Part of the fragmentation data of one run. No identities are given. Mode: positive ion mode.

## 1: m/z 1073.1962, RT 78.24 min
293.319 (11), 325.172 (6), 356.670 (7), 606.829 (7), 625.055 (6), 704.790 (5), 810.977 (6), 877.292 (6), 1012.055 (4), 1029.426 (5), 1043.604 (4), 1054.709 (13), 1055.539 (54), 1056.354 (100)

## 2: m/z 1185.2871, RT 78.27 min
567.615 (11), 599.546 (18), 695.713 (14), 759.620 (10), 761.295 (10), 964.090 (10), 1132.465 (14), 1149.783 (29), 1150.554 (11), 1167.405 (65), 1168.449 (100), 1169.276 (13), 1170.549 (15), 1183.118 (13)

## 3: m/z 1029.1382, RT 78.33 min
197.037 (4), 211.251 (3), 238.022 (3), 265.189 (4), 300.205 (4), 513.684 (2), 599.792 (2), 974.138 (3), 983.283 (2), 999.106 (4), 1000.090 (3), 1010.596 (15), 1011.449 (36), 1012.241 (100)

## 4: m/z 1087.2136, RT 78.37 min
455.296 (11), 566.777 (9), 820.001 (10), 1013.939 (10), 1029.868 (11), 1032.213 (20), 1050.357 (13), 1051.091 (15), 1052.140 (12), 1068.275 (9), 1069.374 (72), 1070.156 (55), 1078.830 (9), 1087.213 (100)

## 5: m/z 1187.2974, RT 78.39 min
513.363 (9), 935.370 (9), 941.101 (11), 1076.316 (16), 1090.833 (11), 1128.388 (10), 1132.206 (43), 1134.422 (17), 1138.461 (8), 1151.433 (14), 1152.359 (12), 1169.461 (100), 1170.455 (49), 1184.713 (11)

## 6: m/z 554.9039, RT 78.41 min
298.349 (3), 358.414 (3), 502.099 (2), 536.579 (27), 537.869 (100)

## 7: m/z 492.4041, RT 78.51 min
367.276 (10), 375.148 (10), 418.389 (11), 433.444 (19), 434.467 (45), 435.377 (20), 446.450 (9), 447.412 (100), 448.299 (11), 456.357 (21), 458.411 (10), 474.508 (99), 475.424 (57), 483.948 (44)

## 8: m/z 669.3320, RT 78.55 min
277.296 (13), 283.268 (11), 295.308 (100), 312.244 (4), 340.001 (32), 436.016 (7), 538.725 (6), 550.896 (19), 551.875 (4), 552.739 (27), 609.942 (13), 649.460 (4), 651.478 (56), 652.391 (94)

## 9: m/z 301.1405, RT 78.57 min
108.902 (1), 188.955 (1), 240.232 (4), 241.001 (1), 245.078 (2), 276.819 (2), 277.825 (2), 282.316 (2), 294.100 (1), 294.828 (1), 301.141 (100)

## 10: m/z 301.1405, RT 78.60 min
163.180 (5), 188.957 (7), 214.135 (7), 226.093 (12), 228.090 (5), 238.209 (9), 241.177 (7), 242.097 (10), 245.240 (7), 255.223 (47), 257.033 (5), 283.289 (100), 284.223 (30), 294.026 (6)

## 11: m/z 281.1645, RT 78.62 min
93.013 (10), 149.024 (66), 150.027 (100), 151.028 (91), 241.988 (13), 251.981 (13), 274.701 (10)

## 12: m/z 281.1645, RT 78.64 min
148.995 (6), 150.071 (11), 151.085 (15), 205.034 (14), 206.115 (33), 207.090 (100), 235.202 (4), 245.258 (2), 263.212 (15), 264.244 (6)

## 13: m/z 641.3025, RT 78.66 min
249.229 (6), 267.206 (44), 284.253 (3), 339.978 (21), 442.151 (3), 451.100 (3), 524.578 (5), 583.427 (8), 597.453 (3), 605.388 (4), 607.600 (3), 623.007 (12), 624.166 (100), 632.932 (5)

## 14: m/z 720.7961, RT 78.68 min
300.364 (2), 338.380 (32), 352.403 (4), 356.406 (4), 566.651 (100), 567.392 (2), 576.740 (2), 594.761 (5), 632.749 (25), 633.818 (11), 650.790 (3)

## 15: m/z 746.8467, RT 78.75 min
746.472 (1), 746.538 (1), 746.582 (1), 746.848 (100), 747.113 (1)

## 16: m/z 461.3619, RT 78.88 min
99.068 (40), 149.008 (12), 155.099 (53), 289.030 (100), 303.054 (74), 307.161 (42), 321.191 (30), 403.232 (3), 443.456 (5)

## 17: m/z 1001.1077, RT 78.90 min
310.198 (6), 423.337 (7), 441.805 (5), 521.400 (4), 662.703 (4), 676.972 (6), 725.760 (5), 943.207 (5), 945.092 (4), 962.916 (4), 965.304 (10), 966.227 (4), 983.155 (71), 984.164 (100)

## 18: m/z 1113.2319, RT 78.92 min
365.362 (5), 860.777 (10), 862.062 (4), 916.929 (5), 966.553 (7), 993.342 (4), 1020.441 (4), 1037.137 (5), 1060.142 (5), 1077.449 (5), 1078.247 (15), 1094.378 (10), 1095.364 (57), 1096.271 (100)

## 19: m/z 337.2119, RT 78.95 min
70.935 (12), 169.212 (6), 179.221 (9), 224.870 (15), 245.248 (13), 263.215 (18), 267.301 (14), 279.135 (8), 283.342 (5), 293.265 (12), 295.337 (7), 301.195 (9), 319.327 (100), 320.666 (21)

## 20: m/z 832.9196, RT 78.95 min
184.074 (73), 185.076 (3), 282.316 (3), 300.326 (100), 328.357 (4), 338.378 (41), 702.782 (2), 744.832 (4), 832.922 (35)

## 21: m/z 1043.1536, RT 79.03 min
338.180 (6), 339.213 (7), 451.553 (7), 539.123 (7), 687.604 (8), 760.446 (8), 775.459 (7), 791.513 (11), 903.808 (7), 908.880 (9), 984.152 (11), 1009.232 (11), 1026.375 (63), 1027.211 (100)

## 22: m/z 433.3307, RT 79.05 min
85.088 (47), 99.105 (18), 127.099 (61), 141.134 (82), 149.027 (20), 167.020 (3), 275.092 (100), 289.127 (88), 293.153 (23), 307.139 (27), 320.961 (6), 375.275 (3), 416.378 (8)

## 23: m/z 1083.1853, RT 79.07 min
579.609 (5), 589.844 (5), 825.992 (4), 984.693 (5), 995.510 (4), 1009.534 (6), 1039.861 (5), 1047.216 (5), 1048.407 (26), 1049.277 (6), 1056.608 (8), 1060.017 (4), 1065.327 (51), 1066.288 (100)

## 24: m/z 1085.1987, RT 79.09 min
253.269 (7), 287.964 (5), 772.789 (6), 801.126 (5), 832.551 (17), 951.743 (11), 1027.260 (7), 1028.696 (5), 1049.520 (9), 1050.147 (17), 1051.169 (9), 1067.269 (38), 1068.152 (100), 1068.801 (7)

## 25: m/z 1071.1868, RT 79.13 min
225.214 (2), 239.095 (2), 688.762 (2), 715.761 (4), 732.856 (3), 733.740 (2), 816.661 (3), 1005.861 (2), 1015.175 (3), 1034.222 (6), 1052.926 (25), 1054.109 (100)

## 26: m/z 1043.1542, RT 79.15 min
311.291 (4), 440.463 (4), 715.844 (6), 759.943 (5), 788.044 (5), 798.127 (4), 845.521 (5), 886.603 (4), 887.788 (3), 948.191 (5), 1001.161 (5), 1008.087 (6), 1025.428 (44), 1026.223 (100)

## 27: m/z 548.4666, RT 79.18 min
179.050 (30), 180.207 (13), 305.170 (13), 311.361 (19), 313.290 (15), 431.175 (13), 436.248 (27), 475.700 (45), 490.227 (60), 492.937 (18), 512.986 (13), 530.452 (100), 531.516 (85), 541.224 (31)

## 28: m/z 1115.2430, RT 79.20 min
279.335 (4), 338.085 (5), 393.260 (4), 573.998 (4), 611.100 (4), 744.773 (4), 863.476 (7), 878.856 (6), 879.690 (4), 891.076 (5), 1026.935 (5), 1079.762 (7), 1097.166 (30), 1098.156 (100)

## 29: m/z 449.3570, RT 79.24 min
100.053 (14), 141.095 (100), 142.156 (72), 143.127 (13), 148.997 (9), 150.118 (7), 289.227 (41), 290.160 (94), 291.108 (95), 307.208 (10), 308.239 (30), 309.230 (37), 431.392 (16), 432.391 (7)

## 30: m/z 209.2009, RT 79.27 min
149.017 (100), 153.146 (2), 167.003 (57), 182.235 (8), 190.982 (98)

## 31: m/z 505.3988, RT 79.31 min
175.128 (16), 305.179 (10), 333.398 (13), 365.406 (11), 431.782 (11), 445.299 (29), 446.326 (19), 447.443 (24), 461.336 (12), 478.513 (13), 487.562 (100), 488.379 (60), 497.292 (69), 499.406 (15)

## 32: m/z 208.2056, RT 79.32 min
100.112 (1), 208.206 (100)

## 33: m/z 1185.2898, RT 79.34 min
1150.473 (3), 1167.237 (3), 1168.289 (100)

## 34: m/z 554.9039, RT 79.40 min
509.570 (2), 536.695 (17), 537.941 (100)

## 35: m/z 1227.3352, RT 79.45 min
469.895 (4), 903.589 (4), 1044.263 (3), 1064.264 (4), 1093.620 (4), 1167.125 (5), 1174.589 (4), 1179.697 (4), 1181.688 (4), 1191.394 (7), 1192.494 (18), 1209.619 (31), 1210.428 (100), 1227.343 (56)

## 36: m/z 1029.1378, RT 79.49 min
867.627 (3), 875.142 (2), 906.086 (4), 996.959 (3), 999.036 (2), 1011.106 (12), 1012.154 (100)

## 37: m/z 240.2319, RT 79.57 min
86.071 (13), 100.088 (87), 136.147 (11), 137.142 (4), 141.188 (24), 180.159 (27), 181.151 (100), 182.038 (83), 183.105 (11), 194.220 (50), 195.246 (5), 205.232 (4), 222.238 (53), 223.238 (38)

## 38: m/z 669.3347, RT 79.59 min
277.333 (10), 283.291 (8), 294.730 (5), 340.117 (31), 524.725 (4), 529.514 (3), 534.861 (8), 550.871 (15), 552.625 (22), 609.708 (4), 611.411 (6), 639.501 (5), 650.675 (12), 652.266 (100)

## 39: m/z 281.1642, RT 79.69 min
98.864 (9), 117.155 (10), 149.024 (67), 150.027 (100), 151.028 (86), 224.975 (10), 240.193 (10), 241.985 (15), 264.241 (16)

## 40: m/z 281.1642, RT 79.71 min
149.041 (8), 150.133 (8), 151.070 (22), 195.115 (3), 205.110 (28), 206.080 (42), 207.061 (100), 221.126 (2), 237.123 (2), 263.290 (19)

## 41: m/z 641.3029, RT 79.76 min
195.141 (3), 267.289 (63), 268.137 (5), 311.293 (5), 340.096 (15), 342.424 (3), 453.656 (4), 481.395 (3), 524.657 (9), 583.859 (4), 623.107 (19), 624.246 (100), 632.519 (3), 633.544 (4)

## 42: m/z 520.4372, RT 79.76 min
99.079 (21), 133.086 (23), 158.857 (19), 264.269 (100), 426.306 (23), 492.199 (22), 502.499 (83), 504.596 (21)

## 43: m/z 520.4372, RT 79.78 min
264.320 (28), 280.202 (6), 380.389 (6), 444.290 (6), 447.484 (5), 459.775 (6), 460.522 (6), 461.429 (7), 462.306 (5), 476.303 (5), 484.436 (5), 485.115 (5), 502.502 (100), 503.415 (69)

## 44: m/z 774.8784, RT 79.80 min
774.514 (1), 774.576 (1), 774.635 (1), 774.879 (100), 775.097 (1), 775.162 (1), 775.226 (1), 775.292 (1), 775.358 (1)

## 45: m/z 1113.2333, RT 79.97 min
267.246 (7), 284.288 (4), 847.935 (5), 879.969 (4), 986.180 (4), 1006.198 (5), 1012.466 (5), 1020.379 (4), 1052.976 (5), 1071.545 (4), 1094.196 (6), 1095.277 (61), 1096.327 (100), 1104.785 (4)

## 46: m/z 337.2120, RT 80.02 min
109.131 (7), 162.183 (8), 164.984 (12), 179.225 (8), 209.186 (7), 225.205 (10), 228.073 (7), 238.175 (8), 263.176 (16), 292.201 (11), 295.138 (28), 309.317 (18), 319.294 (100), 320.258 (27)

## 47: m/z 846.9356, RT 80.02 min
184.073 (5), 338.378 (4), 356.389 (100), 590.664 (4), 846.937 (54)

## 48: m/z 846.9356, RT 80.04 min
338.401 (3), 356.361 (100), 356.990 (4), 829.144 (2)

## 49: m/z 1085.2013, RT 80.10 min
339.223 (4), 412.499 (5), 673.474 (4), 758.040 (5), 804.688 (4), 833.675 (13), 902.894 (10), 987.059 (5), 995.136 (6), 1025.379 (5), 1050.251 (21), 1067.374 (74), 1068.373 (100), 1085.212 (32)

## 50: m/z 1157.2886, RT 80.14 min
392.857 (9), 509.469 (19), 618.675 (25), 767.987 (13), 780.088 (25), 887.740 (14), 1084.571 (8), 1109.093 (16), 1110.480 (12), 1118.210 (19), 1130.765 (15), 1136.278 (59), 1139.193 (100), 1140.322 (53)

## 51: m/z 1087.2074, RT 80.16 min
298.339 (6), 366.367 (5), 585.596 (7), 659.752 (6), 856.727 (5), 889.471 (5), 901.831 (5), 919.980 (6), 928.792 (6), 1016.289 (6), 1058.139 (6), 1069.364 (29), 1070.330 (100), 1077.815 (5)

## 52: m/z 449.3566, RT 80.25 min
86.108 (19), 99.112 (28), 141.158 (86), 142.094 (80), 143.152 (23), 288.119 (4), 289.147 (35), 290.130 (89), 291.151 (100), 306.708 (4), 308.218 (29), 309.214 (39), 369.336 (5), 431.426 (14)

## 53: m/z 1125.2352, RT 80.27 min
437.215 (4), 735.365 (4), 802.957 (4), 815.206 (5), 846.223 (5), 854.093 (5), 901.157 (5), 982.202 (5), 1025.194 (8), 1089.377 (8), 1090.351 (22), 1107.269 (53), 1108.274 (100), 1116.801 (5)

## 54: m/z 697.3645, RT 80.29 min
305.327 (15), 323.363 (67), 340.083 (24), 355.287 (5), 392.448 (6), 510.547 (7), 580.757 (23), 599.447 (5), 637.529 (6), 641.538 (5), 678.843 (10), 680.262 (100), 680.967 (5), 688.889 (6)

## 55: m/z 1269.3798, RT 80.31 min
539.592 (3), 893.652 (3), 979.363 (3), 990.142 (5), 1013.118 (3), 1031.938 (3), 1034.931 (3), 1136.402 (3), 1193.463 (3), 1234.238 (8), 1250.458 (4), 1251.706 (42), 1252.420 (100), 1254.455 (3)

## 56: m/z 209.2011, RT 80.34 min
139.150 (6), 148.999 (100), 166.989 (63), 182.217 (6), 190.976 (77)

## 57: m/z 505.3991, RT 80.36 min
193.143 (10), 283.093 (8), 285.261 (10), 305.226 (8), 317.348 (11), 429.392 (14), 447.331 (23), 459.420 (20), 478.582 (10), 487.520 (100), 488.416 (18), 495.359 (23), 496.828 (36), 497.428 (37)

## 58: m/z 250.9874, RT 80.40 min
167.994 (2), 176.053 (3), 223.977 (18), 241.988 (75), 250.988 (100)

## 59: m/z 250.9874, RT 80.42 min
67.007 (6), 85.115 (9), 123.112 (9), 149.172 (20), 155.067 (10), 168.027 (9), 175.005 (9), 176.157 (23), 205.085 (8), 207.240 (7), 215.032 (17), 223.044 (11), 233.260 (100), 234.215 (19)

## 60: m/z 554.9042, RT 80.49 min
270.162 (3), 298.335 (3), 354.440 (4), 494.467 (2), 495.554 (4), 536.553 (20), 537.784 (100)

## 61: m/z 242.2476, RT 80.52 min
98.115 (3), 143.189 (31), 156.053 (10), 160.184 (5), 181.914 (77), 183.027 (36), 184.164 (100), 185.156 (3), 187.133 (3), 196.212 (28), 197.249 (6), 206.980 (3), 224.222 (9), 225.201 (9)

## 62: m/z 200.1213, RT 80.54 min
57.007 (17), 71.063 (3), 101.087 (8), 103.126 (14), 116.083 (6), 128.087 (12), 140.158 (100), 154.159 (27), 158.122 (39), 159.022 (59), 164.130 (8), 182.064 (36), 183.185 (53)

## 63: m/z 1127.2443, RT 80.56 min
730.934 (11), 788.219 (9), 941.246 (6), 952.218 (7), 973.277 (9), 978.782 (8), 1039.240 (10), 1040.316 (6), 1049.557 (9), 1068.192 (6), 1093.464 (5), 1109.613 (46), 1110.414 (100), 1111.304 (10)

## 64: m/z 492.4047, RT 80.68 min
167.949 (40), 190.214 (18), 207.230 (22), 346.285 (28), 416.510 (19), 432.211 (42), 434.432 (26), 436.180 (100), 445.724 (18), 447.416 (98), 448.234 (24), 456.399 (20), 474.404 (93), 475.441 (62)

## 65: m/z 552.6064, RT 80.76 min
270.285 (5), 296.344 (62), 352.396 (8), 496.297 (7), 534.648 (100), 535.668 (49)

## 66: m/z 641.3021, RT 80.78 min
249.223 (5), 340.072 (16), 370.191 (2), 473.143 (2), 524.732 (6), 543.503 (3), 581.359 (3), 582.869 (2), 583.475 (4), 586.507 (3), 622.709 (6), 624.118 (100)

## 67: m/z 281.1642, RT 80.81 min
121.032 (13), 139.080 (10), 149.024 (93), 149.894 (11), 150.027 (100), 151.028 (94), 241.987 (19), 263.232 (12)

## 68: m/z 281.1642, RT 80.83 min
149.047 (8), 150.158 (16), 151.040 (12), 155.139 (2), 205.154 (23), 206.126 (50), 207.157 (100), 220.256 (2), 221.172 (2), 223.058 (3), 235.204 (2), 263.234 (9), 264.214 (5)

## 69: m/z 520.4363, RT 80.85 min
179.037 (5), 280.348 (4), 303.246 (5), 334.990 (6), 342.325 (10), 347.155 (4), 460.206 (13), 461.454 (6), 462.337 (5), 475.196 (7), 484.243 (5), 502.592 (100), 503.438 (50), 511.706 (11)

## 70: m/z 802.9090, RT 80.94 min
802.478 (1), 802.552 (1), 802.616 (1), 802.911 (100), 803.143 (1), 803.202 (1), 803.271 (1), 803.335 (1), 803.408 (1)

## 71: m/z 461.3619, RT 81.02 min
83.119 (8), 99.116 (48), 113.148 (10), 141.088 (78), 149.028 (12), 155.128 (68), 167.054 (3), 289.039 (100), 301.035 (3), 303.129 (94), 307.186 (53), 321.206 (34), 403.327 (3), 443.365 (5)

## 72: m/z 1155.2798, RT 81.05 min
289.306 (18), 328.183 (16), 370.199 (28), 447.296 (14), 648.723 (13), 711.772 (21), 873.706 (16), 888.920 (17), 975.039 (16), 1067.073 (14), 1077.838 (18), 1125.182 (23), 1137.153 (100), 1138.392 (92)

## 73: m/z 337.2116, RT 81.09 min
137.101 (17), 141.188 (20), 163.188 (16), 176.969 (23), 221.253 (25), 226.190 (29), 252.858 (15), 279.219 (100), 280.343 (16), 281.268 (19), 293.106 (17), 301.176 (36), 318.190 (16), 320.177 (53)

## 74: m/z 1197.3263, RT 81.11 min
352.437 (18), 357.195 (25), 368.385 (41), 377.827 (28), 478.430 (31), 679.579 (33), 742.812 (20), 758.817 (26), 1054.705 (35), 1077.354 (27), 1138.373 (31), 1180.479 (89), 1181.366 (100), 1192.289 (22)

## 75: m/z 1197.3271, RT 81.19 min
356.407 (42), 452.507 (24), 702.778 (29), 769.992 (29), 772.928 (68), 872.090 (22), 991.933 (45), 1028.559 (50), 1113.286 (34), 1137.662 (74), 1139.313 (47), 1161.282 (60), 1179.192 (88), 1180.509 (100)

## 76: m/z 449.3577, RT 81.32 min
85.118 (50), 86.100 (11), 99.069 (32), 141.126 (95), 142.141 (80), 143.108 (26), 149.145 (9), 289.206 (39), 290.168 (86), 291.225 (100), 308.209 (30), 309.227 (33), 391.373 (9), 431.428 (17)

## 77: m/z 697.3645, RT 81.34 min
165.169 (4), 305.304 (24), 311.196 (14), 323.363 (100), 340.073 (24), 522.426 (4), 552.538 (5), 580.694 (22), 639.543 (5), 667.376 (3), 677.692 (4), 678.736 (21), 679.631 (33), 680.319 (57)

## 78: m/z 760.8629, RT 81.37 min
184.073 (79), 760.863 (100)

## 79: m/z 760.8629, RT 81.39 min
184.055 (100), 185.167 (4), 619.705 (4), 701.459 (5), 742.962 (4), 743.714 (7)

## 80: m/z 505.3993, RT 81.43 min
207.157 (11), 285.128 (9), 301.204 (10), 313.325 (9), 420.147 (19), 442.237 (12), 445.268 (23), 447.801 (10), 459.278 (9), 478.524 (16), 487.493 (100), 488.512 (28), 489.158 (12), 497.006 (40)

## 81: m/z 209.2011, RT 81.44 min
139.171 (8), 149.045 (100), 167.072 (54), 191.118 (73)

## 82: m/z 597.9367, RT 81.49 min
311.293 (20), 357.174 (23), 448.717 (18), 457.538 (29), 463.750 (18), 521.591 (26), 538.088 (42), 538.765 (26), 539.836 (31), 562.373 (22), 563.615 (27), 579.577 (58), 580.504 (65), 581.506 (100)

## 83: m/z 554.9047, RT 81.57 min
470.445 (4), 495.411 (2), 497.499 (3), 536.713 (20), 537.885 (100), 538.668 (3)

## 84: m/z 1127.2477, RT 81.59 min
552.368 (11), 863.616 (10), 878.867 (8), 884.195 (10), 1010.048 (8), 1034.410 (8), 1043.227 (16), 1063.109 (10), 1067.524 (10), 1081.445 (17), 1095.723 (9), 1099.828 (13), 1109.927 (100), 1110.569 (67)

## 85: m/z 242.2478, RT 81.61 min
130.172 (4), 143.062 (39), 156.150 (11), 171.137 (3), 182.076 (62), 183.076 (21), 184.221 (100), 196.253 (18), 197.186 (3), 200.221 (3), 206.191 (4), 224.112 (19), 225.242 (16), 226.213 (3)

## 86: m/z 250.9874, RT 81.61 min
167.993 (2), 176.053 (4), 223.977 (19), 241.988 (79), 250.988 (100)

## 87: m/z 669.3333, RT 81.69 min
252.978 (4), 277.323 (11), 283.279 (5), 295.224 (100), 339.997 (32), 436.164 (15), 550.875 (12), 552.526 (18), 609.486 (12), 611.382 (7), 633.546 (6), 648.887 (5), 651.394 (37), 652.279 (93)

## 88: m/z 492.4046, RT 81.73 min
175.203 (13), 270.255 (15), 418.347 (11), 419.074 (11), 422.293 (13), 431.243 (10), 432.466 (19), 434.382 (14), 436.353 (23), 447.431 (100), 450.184 (12), 474.562 (42), 475.327 (51), 484.067 (21)

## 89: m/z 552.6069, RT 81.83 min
270.242 (8), 296.360 (67), 496.335 (8), 534.649 (100), 535.741 (63)

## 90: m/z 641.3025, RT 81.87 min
249.185 (3), 267.299 (52), 340.041 (22), 369.192 (2), 497.442 (3), 524.687 (6), 525.507 (4), 581.393 (5), 583.045 (5), 606.114 (6), 622.092 (5), 623.348 (26), 624.344 (100), 626.402 (4)

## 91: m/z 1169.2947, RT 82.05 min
256.175 (14), 782.845 (13), 811.774 (11), 839.769 (12), 899.125 (13), 997.118 (14), 1056.242 (13), 1093.812 (24), 1109.464 (18), 1131.434 (19), 1134.205 (12), 1137.521 (15), 1151.811 (100), 1152.604 (76)

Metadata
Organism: Homo sapiens
Mass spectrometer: LTQ Orbitrap Velos
Preparation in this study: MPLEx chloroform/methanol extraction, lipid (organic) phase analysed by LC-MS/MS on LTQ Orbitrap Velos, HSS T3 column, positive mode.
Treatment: mock infection
Extract: MPLEx chloroform phase (lipids)
Method: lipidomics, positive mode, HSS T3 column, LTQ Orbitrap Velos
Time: 48 h
Material: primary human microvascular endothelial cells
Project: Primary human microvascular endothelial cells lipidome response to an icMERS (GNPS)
